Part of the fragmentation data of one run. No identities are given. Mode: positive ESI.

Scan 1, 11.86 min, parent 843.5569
   Ion m/z norm. int.
   775.905        100
   776.910         49
   777.911         21
   495.529         15
   841.904         14
   521.561         11
   778.924         10
   797.889          6
   798.913          5
   522.566          5

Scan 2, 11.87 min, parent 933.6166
   Ion m/z norm. int.
   503.486        100
   932.039         94
   607.546         54
   693.621         44
   859.943         37
   593.556         36
   902.983         34
   565.505         29
   653.611         29
   930.025         29

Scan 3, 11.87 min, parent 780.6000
   Ion m/z norm. int.
   776.906        100
   777.911         60
   778.913         25
   496.531         15
   522.558          9
   495.526          9
   523.565          5
   497.537          5
   521.555          4
   775.914          2

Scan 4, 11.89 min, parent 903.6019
   Ion m/z norm. int.
   885.978        100
   886.983         83
   825.930         72
   853.934         39
   826.933         35
   887.989         35
   827.938         25
   837.878         22
   531.496         21
   591.546         20

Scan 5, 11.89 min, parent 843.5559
   Ion m/z norm. int.
   775.905        100
   776.910         36
   777.910         21
   495.525         18
   797.900          7
   496.530          6
   841.911          5
   778.916          5
   521.560          4
   615.789          4

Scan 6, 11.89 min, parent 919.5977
   Ion m/z norm. int.
   591.540        100
   592.545         79
   641.573         53
   832.948         52
   565.512         47
   918.011         47
   902.979         40
   242.258         37
   243.264         37
   579.546         37

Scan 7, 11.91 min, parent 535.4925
   Ion m/z norm. int.
   187.241        100
   533.689         73
   533.111         65
   145.169         63
   183.207         62
   157.176         61
   161.207         61
   201.258         61
   181.186         59
   210.242         58

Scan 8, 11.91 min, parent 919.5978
   Ion m/z norm. int.
   591.542        100
   641.566         40
   592.543         32
   677.619         31
   552.530         28
   642.569         21
   639.585         21
   503.482         20
   242.256         18
   659.604         18

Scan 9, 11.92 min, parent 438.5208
   Ion m/z norm. int.
   408.831        100
   205.107         85
   361.713         83
   305.116         77
   423.420         77
   371.339         75
   387.256         73

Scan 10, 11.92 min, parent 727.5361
   Ion m/z norm. int.
   685.763        100
   497.580         69
   724.925         55
   686.773         54
   453.333         44
   725.904         40
   725.309         39
   725.952         33
   297.309         29
   723.835         29

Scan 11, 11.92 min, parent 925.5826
   Ion m/z norm. int.
   922.007        100
   922.456         64
   924.055         49
   924.010         47
   593.553         43
   587.497         39
   923.452         39
   592.547         35
   643.575         33
   646.533         30

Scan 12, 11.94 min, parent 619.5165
   Ion m/z norm. int.
   617.808        100
   363.429         79
   617.771         74
   616.757         28
   317.367         27
   105.121         26
    95.131         25
   544.747         24
   201.257         23
   616.707         22

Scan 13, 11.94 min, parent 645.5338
   Ion m/z norm. int.
   363.424        100
   263.288         66
   364.432         46
   643.796         28
   601.652         22
   147.189         20
   280.242         20
   439.345         19
   264.209         18
   376.435         18

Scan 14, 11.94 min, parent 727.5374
   Ion m/z norm. int.
   685.762        100
   686.767         87
   119.145         31
   725.884         27
   723.922         21
   724.815         20
   724.342         20
   657.841         18
   497.606         17
   687.770         15

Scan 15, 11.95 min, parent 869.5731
   Ion m/z norm. int.
   801.933        100
   802.935         52
   521.559         26
   590.488         17
   803.939         13
   867.923         13
   866.907         12
   588.473         11
   807.990         10
   805.965         10

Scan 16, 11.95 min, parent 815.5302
   Ion m/z norm. int.
   589.761        100
   136.175         94
   590.761         65
   351.417         62
   812.906         45
   341.210         44
   749.895         41
   813.411         39
   813.927         39
   121.160         38

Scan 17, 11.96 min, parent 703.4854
   Ion m/z norm. int.
   263.256        100
   495.504         71
   431.117         64
   643.703         55
   664.760         52
   701.733         50
   424.412         50
   663.769         50
   343.389         46
   701.866         46

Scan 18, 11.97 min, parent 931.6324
   Ion m/z norm. int.
   863.906        100
   653.617         79
   864.907         70
   929.985         64
   593.557         54
   657.567         51
   651.562         47
   607.515         43
   799.919         43
   655.595         40

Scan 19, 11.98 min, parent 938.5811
   Ion m/z norm. int.
   573.510        100
   574.515         67
   601.519         46
   541.469         45
   660.563         40
   575.512         29
   542.470         28
   602.518         26
   801.923         25
   936.007         22

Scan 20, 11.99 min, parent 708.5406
   Ion m/z norm. int.
   495.502        100
   663.774         57
   496.510         34
   551.593         33
   552.601         29
   664.772         28
   439.408         22
   607.681         21
   704.802         16
   553.591         16

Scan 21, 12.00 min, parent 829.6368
   Ion m/z norm. int.
   743.911        100
   173.159         99
   828.104         94
   339.360         90
   763.900         90
   826.878         88
   825.874         84
   489.474         78
   601.740         75
   827.992         75

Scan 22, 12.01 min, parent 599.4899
   Ion m/z norm. int.
   317.359        100
   597.728         81
   596.716         50
   596.664         36
   596.916         34
   318.360         28
   185.225         21
   364.106         21
   165.205         20
   227.061         20

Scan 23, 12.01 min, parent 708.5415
   Ion m/z norm. int.
   495.505        100
   663.771         62
   664.777         47
   551.593         46
   496.507         37
   607.684         34
   552.598         26
   497.508         17
   705.908         16
   439.410         13

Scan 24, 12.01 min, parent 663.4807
   Ion m/z norm. int.
   495.504        100
   439.417         79
   496.511         44
   599.663         29
   607.689         28
   440.416         24
   597.718         18
   661.770         18
   661.904         17
   551.599         16

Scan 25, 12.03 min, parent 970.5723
   Ion m/z norm. int.
   893.929        100
   601.520         63
   894.936         57
   525.467         53
   895.950         42
   896.944         39
   602.521         36
   837.875         36
   838.879         35
   305.316         35

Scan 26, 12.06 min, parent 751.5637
   Ion m/z norm. int.
   749.872        100
   685.767         56
   686.768         37
   709.716         37
   496.545         24
   749.236         20
   712.711         19
   575.789         18
   355.282         17
   665.832         17

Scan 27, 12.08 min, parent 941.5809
   Ion m/z norm. int.
   939.999        100
   938.983         61
   573.514         42
   277.307         40
   665.578         36
   937.963         34
   601.512         32
   663.559         31
   685.767         27
   699.605         27

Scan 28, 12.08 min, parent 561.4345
   Ion m/z norm. int.
   559.782        100
   283.246         27
   559.837         18
   529.571         13
   558.715         12
   284.252         11
   558.823         10
   331.007          8
   317.303          8
   518.439          8

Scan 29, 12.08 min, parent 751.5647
   Ion m/z norm. int.
   749.873        100
   709.721         33
   685.761         27
   686.756         26
   495.524         24
   711.725         24
   443.387         24
   721.812         20
   194.214         17
   710.717         16

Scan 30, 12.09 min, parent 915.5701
   Ion m/z norm. int.
   551.527        100
   591.541         53
   552.535         47
   558.514         24
   640.582         21
   553.532         21
   639.585         20
   830.968         16
   543.484         13
   831.972         11

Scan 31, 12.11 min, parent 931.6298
   Ion m/z norm. int.
   863.904        100
   565.513         59
   864.902         41
   865.910         40
   607.542         31
   653.607         27
   593.553         26
   859.940         25
   503.485         23
   867.913         20

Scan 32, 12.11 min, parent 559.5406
   Ion m/z norm. int.
   251.295        100
   557.743         89
   391.331         70
   556.618         69
   276.246         67
   331.340         66
   517.464         66
   198.167         62
   556.693         62
   554.131         61

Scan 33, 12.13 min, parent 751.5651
   Ion m/z norm. int.
   749.695        100
   751.573         57
   749.576         52
   711.548         47
   685.594         35
   441.387         32
   712.550         32
   495.276         30
   495.413         24
   748.022         23

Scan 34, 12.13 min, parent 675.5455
   Ion m/z norm. int.
   433.393        100
   267.182         70
   138.064         60
   335.263         59
   503.480         44
   420.382         41
   269.192         37
   421.399         33
   456.478         33
   184.936         32

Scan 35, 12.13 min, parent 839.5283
   Ion m/z norm. int.
   583.390        100
   837.672         87
   615.647         47
   584.395         34
   775.718         32
   227.004         20
   616.644         20
   581.369         19
   585.389         18
   836.786         17

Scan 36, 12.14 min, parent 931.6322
   Ion m/z norm. int.
   863.695        100
   865.710         59
   864.711         48
   594.417         37
   583.390         37
   503.363         35
   593.414         29
   653.452         27
   607.395         27
   657.403         23

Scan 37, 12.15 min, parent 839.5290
   Ion m/z norm. int.
   837.475        100
   583.249         66
   775.530         57
   835.598         26
   584.260         26
   837.595         24
   836.586         22
   615.494         18
   776.540         14
   616.494         14

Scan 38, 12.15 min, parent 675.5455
   Ion m/z norm. int.
   434.294        100
   673.495         94
   503.372         63
   672.545         58
   658.503         53
   433.295         47
   439.197         46
   663.451         43
   231.078         40
   401.956         39

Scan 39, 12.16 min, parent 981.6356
   Ion m/z norm. int.
   639.244        100
   907.525         78
   615.242         57
   963.583         44
   908.518         44
   967.549         39
   640.242         38
   686.297         33
   553.239         32
   586.210         31

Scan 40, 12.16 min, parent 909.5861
   Ion m/z norm. int.
   839.494        100
   631.247         53
   907.482         35
   840.498         23
   555.241         20
   572.222         19
   571.214         15
   841.507         15
   583.256         15
   775.532         13

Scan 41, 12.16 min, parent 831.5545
   Ion m/z norm. int.
   763.534        100
   764.537         48
   495.286         22
   583.258         12
   365.261         11
   299.069         10
   829.511         10
   785.525          8
   766.547          8
   438.480          7

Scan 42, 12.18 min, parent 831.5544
   Ion m/z norm. int.
   763.530        100
   764.538         58
   765.536         31
   495.292         19
   509.306         14
   409.091         12
   379.128         12
   631.550         10
   555.193         10
   828.714         10

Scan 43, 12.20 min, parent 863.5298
   Ion m/z norm. int.
   583.383        100
   609.411         30
   271.049         28
   584.392         27
   608.392         24
   610.398         22
   607.390         19
   325.280         18
   860.743         18
   859.734         15

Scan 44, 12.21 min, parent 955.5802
   Ion m/z norm. int.
   895.731        100
   896.731         83
   897.739         50
   615.388         45
   951.792         40
   504.363         36
   953.762         30
   898.731         30
   953.808         27
   789.717         21

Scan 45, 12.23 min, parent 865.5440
   Ion m/z norm. int.
   863.896        100
   583.522         51
   329.179         24
   584.528         23
   608.541         21
   607.526         12
   317.355         12
   335.324         12
   585.513         11
   609.554         11

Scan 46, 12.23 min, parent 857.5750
   Ion m/z norm. int.
   789.916        100
   790.917         67
   854.897         23
   521.558         19
   855.888         17
   544.430         16
   509.544         15
   583.539         11
   607.556         11
   540.473         10

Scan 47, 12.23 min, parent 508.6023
   Ion m/z norm. int.
   437.447        100
   506.802         92
   496.459         85
   416.447         81
   355.226         79
   505.589         74
   250.300         73
   506.756         71
   227.052         69
   209.210         68

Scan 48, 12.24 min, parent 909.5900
   Ion m/z norm. int.
   839.885        100
   907.978         63
   907.909         61
   631.539         47
   629.550         41
   632.556         39
   579.499         33
   775.893         28
   841.889         26
   551.518         26

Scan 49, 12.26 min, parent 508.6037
   Ion m/z norm. int.
   506.797        100
   506.683         84
   506.756         65
   488.488         62
   423.351         57
   305.041         55
   156.167         52
   506.585         52
   304.367         48
   492.787         45

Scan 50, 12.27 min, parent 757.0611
   Ion m/z norm. int.
   753.884        100
   754.896         73
   752.888         56
   369.404         25
   481.516         20
   573.773         19
   478.381         19
   288.260         17
   364.421         17
   698.878         17

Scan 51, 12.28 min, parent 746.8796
   Ion m/z norm. int.
   745.176        100
   272.820         73
   494.796         53
   311.369         44
   700.214         43
   710.711         43
   729.092         42
   309.349         42
   709.705         42
   744.815         40

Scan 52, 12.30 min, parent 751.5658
   Ion m/z norm. int.
   749.716        100
   749.678         90
   709.543         45
   710.546         43
   410.726         28
   526.502         28
   747.666         27
   748.015         27
   561.879         26
   615.552         25

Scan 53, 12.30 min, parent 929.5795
   Ion m/z norm. int.
   651.392        100
   865.711         51
   652.399         39
   601.343         32
   866.722         32
   607.382         32
   653.398         26
   653.437         24
   565.373         24
   602.345         21

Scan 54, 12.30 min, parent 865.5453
   Ion m/z norm. int.
   583.388        100
   863.695         93
   609.402         75
   863.835         47
   607.383         35
   801.715         32
   232.054         29
   610.409         28
   836.218         28
   273.038         26

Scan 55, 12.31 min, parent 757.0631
   Ion m/z norm. int.
   753.709        100
   754.723         33
   752.711         32
   526.502         13
   728.183         10
   627.630          9
   158.959          9
   625.657          9
   132.902          8
   476.383          8

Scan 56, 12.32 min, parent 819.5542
   Ion m/z norm. int.
   751.704        100
   752.708         34
   817.697         22
   753.703         11
   592.638          8
   591.636          7
   353.352          6
   754.709          6
   217.165          5
   817.796          5

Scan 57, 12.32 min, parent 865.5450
   Ion m/z norm. int.
   583.387        100
   863.697         54
   609.408         39
   227.005         38
   584.377         38
   610.397         37
   271.045         33
   327.297         32
   801.745         29
   607.401         27

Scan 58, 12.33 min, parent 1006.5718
   Ion m/z norm. int.
   601.367        100
   602.369         42
   603.366         41
   939.752         26
   555.312         19
   938.757         17
   940.763         13
   556.316         13
   661.392          9
   625.347          9

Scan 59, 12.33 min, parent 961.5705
   Ion m/z norm. int.
   579.353        100
   651.358         50
   623.352         50
   624.365         37
   580.357         36
   957.757         27
   625.351         25
   959.764         25
   653.359         24
   683.388         24

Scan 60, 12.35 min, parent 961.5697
   Ion m/z norm. int.
   579.349        100
   623.353         82
   624.355         65
   651.352         60
   580.353         46
   652.355         36
   682.381         30
   683.371         28
   825.666         25
   684.388         21

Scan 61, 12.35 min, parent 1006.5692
   Ion m/z norm. int.
   601.368        100
   602.367         34
   603.366         30
   938.755         17
   939.758         15
   555.313         14
   940.761         10
   660.390          8
   556.323          8
   867.704          7

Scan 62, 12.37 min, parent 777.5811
   Ion m/z norm. int.
   775.529        100
   497.306         14
   521.303         14
   455.172         13
   495.292         13
   453.172         13
   311.256         12
   243.080         11
   524.334         11
   522.313         11

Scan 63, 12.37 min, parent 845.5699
   Ion m/z norm. int.
   777.547        100
   778.551         49
   843.532         32
   779.552         25
   775.538         22
   776.527         21
   841.491         19
   226.954         16
   842.506         15
   583.258         14

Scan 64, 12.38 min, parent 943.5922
   Ion m/z norm. int.
   602.230        100
   603.231         65
   940.545         47
   939.546         47
   601.229         44
   941.547         21
   604.231         21
   629.232          8
   556.186          7
   661.252          7

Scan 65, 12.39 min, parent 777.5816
   Ion m/z norm. int.
   775.530        100
   495.294         12
   497.303         11
   521.299         10
   496.287          9
   473.309          8
   313.262          8
   775.630          8
   667.424          8
   423.073          8

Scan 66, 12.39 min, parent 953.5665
   Ion m/z norm. int.
   894.504        100
   503.245        100
   949.563         79
   893.512         74
   950.572         65
   951.568         57
   675.224         50
   895.507         44
   676.230         39
   707.302         33

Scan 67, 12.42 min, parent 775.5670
   Ion m/z norm. int.
   495.293        100
   496.297         98
   772.491         62
   368.210         54
   771.494         54
   313.269         52
   772.852         51
   521.304         50
   519.292         49
   363.911         40

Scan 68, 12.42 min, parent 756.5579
   Ion m/z norm. int.
   752.532        100
   754.551         60
   754.614         60
   214.156         52
   753.552         45
   752.408         44
   377.127         43
   426.268         42
   313.281         40
   274.150         39

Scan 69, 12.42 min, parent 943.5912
   Ion m/z norm. int.
   602.232        100
   603.231         75
   940.547         61
   939.547         56
   601.229         42
   941.553         22
   604.232         20
   574.252         10
   629.234          9
   573.247          7

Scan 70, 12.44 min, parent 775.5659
   Ion m/z norm. int.
   773.549        100
   773.501         96
   226.947         93
   495.287         73
   521.310         72
   772.477         67
   203.047         60
   772.532         51
   554.687         46
   171.068         44

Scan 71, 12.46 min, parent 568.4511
   Ion m/z norm. int.
   362.922        100
   177.163         88
   536.435         47
   566.622         43
   143.083         38
   226.948         38
   145.101         37
   203.180         30
   105.070         30
   347.271         28

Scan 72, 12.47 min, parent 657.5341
   Ion m/z norm. int.
   339.277        100
   319.217         65
   655.528         63
   655.485         62
   375.184         48
   301.185         47
   655.369         44
   640.567         43
   654.434         43
   587.011         41

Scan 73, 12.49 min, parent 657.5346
   Ion m/z norm. int.
   147.120        100
   655.512         95
   655.953         79
   320.230         74
   313.269         69
   589.402         66
   226.943         61
   332.154         61
   599.441         61
   165.162         60

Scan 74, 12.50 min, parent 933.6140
   Ion m/z norm. int.
   601.229        100
   602.227         48
   865.512         37
   522.596         33
   629.234         27
   573.246         22
   661.259         21
   866.508         18
   583.253         13
   503.242         12

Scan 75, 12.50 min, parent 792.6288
   Ion m/z norm. int.
   790.612        100
   385.242         77
   420.882         76
   537.444         56
   789.552         55
   391.090         46
   660.521         46
   525.343         43
   313.266         41
   404.141         41

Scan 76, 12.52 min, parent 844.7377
   Ion m/z norm. int.
   840.531        100
   841.530         67
   433.362         56
   777.585         43
   617.535         29
   584.280         28
   434.364         25
   842.537         24
   779.576         21
   585.280         21

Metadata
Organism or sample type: Cyanobacteria
Acquired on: maXis
Preparation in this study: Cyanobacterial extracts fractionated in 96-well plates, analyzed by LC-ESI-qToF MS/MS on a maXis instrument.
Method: LC-ESI-qToF MS/MS, maXis
Title: Cyanobacteria
